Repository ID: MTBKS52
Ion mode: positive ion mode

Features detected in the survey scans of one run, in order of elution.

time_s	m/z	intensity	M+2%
893	141.953	3.0e1	-
893	245.877	2.8e1	-
893	664.652	1.4e1	-
893	516.436	1.1e1	-
893	564.540	3.8e1	-
893	512.496	2.6e1	-
893	530.453	2.2e1	-
893	511.492	1.8e1	-
893	100.960	1.7e1	-
894	600.407	3.0e1	-
894	113.961	1.7e1	-
894	641.086	1.2e1	-
894	618.589	3.1e1	-
894	523.489	3.0e1	-
894	518.462	2.9e1	-
894	588.545	2.7e1	-
894	495.464	2.0e1	-
894	563.529	1.8e1	-
894	694.642	1.2e1	-
894	450.394	1.0e1	-
895	580.567	4.1e1	-
895	524.508	3.2e1	-
895	532.480	3.0e1	-
895	599.393	3.0e1	-
895	157.086	2.6e1	-
895	466.424	2.5e1	-
895	271.087	2.2e1	-
895	656.608	1.5e1	-
895	615.570	1.2e1	-
896	546.492	3.6e1	-
896	601.406	1.8e1	-
896	618.411	1.3e1	-
896	478.427	3.0e1	-
896	553.544	2.1e1	-
896	549.520	2.0e1	-
896	537.173	1.5e1	-
897	568.569	3.2e1	-
897	484.481	2.6e1	-
897	578.189	2.1e1	-
897	633.607	1.7e1	-
897	223.983	6.2e1	-
897	590.552	3.7e1	-
897	137.962	2.4e1	-
897	642.484	1.7e1	-
897	561.514	1.6e1	-
898	539.182	5.5e1	-
898	545.484	1.3e1	-
898	399.300	1.2e1	-
898	542.197	1.2e1	-
898	507.263	2.9e1	-
898	114.015	1.8e1	-
898	485.497	1.1e1	-
899	524.502	5.0e1	-
899	520.478	4.8e1	-
899	592.561	4.4e1	-
899	284.907	2.9e1	-
899	311.245	2.9e1	-
899	565.536	1.9e1	-
899	674.650	1.5e1	-
899	505.453	1.5e1	-
899	550.524	5.7e1	-
899	548.506	4.9e1	-
899	576.533	4.1e1	-
899	634.617	2.6e1	-
899	662.634	2.5e1	-
899	609.596	2.5e1	-
899	572.504	2.3e1	-
900	554.563	3.3e1	-
900	101.506	3.1e1	-
900	607.591	2.2e1	-
900	615.406	2.0e1	-
900	547.490	2.0e1	-
900	659.625	1.4e1	-
900	639.116	1.4e1	-
900	510.494	6.0e1	-
900	496.483	4.9e1	-
900	580.569	4.8e1	66
900	492.442	2.9e1	-
900	600.547	2.2e1	-
900	154.960	1.3e1	-
901	506.456	3.7e1	-
901	622.623	3.6e1	-
901	241.880	3.1e1	-
901	574.519	2.8e1	-
901	504.442	2.6e1	-
901	313.256	2.2e1	-
901	542.546	1.7e1	-
901	638.641	2.7e1	-
901	114.011	2.5e1	-
901	647.435	2.3e1	-
901	559.497	1.4e1	-
902	608.603	3.8e1	-
902	565.547	3.1e1	-
902	595.597	2.9e1	-
902	530.462	2.1e1	-
902	525.520	1.7e1	-
902	583.575	1.6e1	-
902	617.570	1.3e1	-
902	476.421	1.2e1	-
902	141.952	3.2e1	-
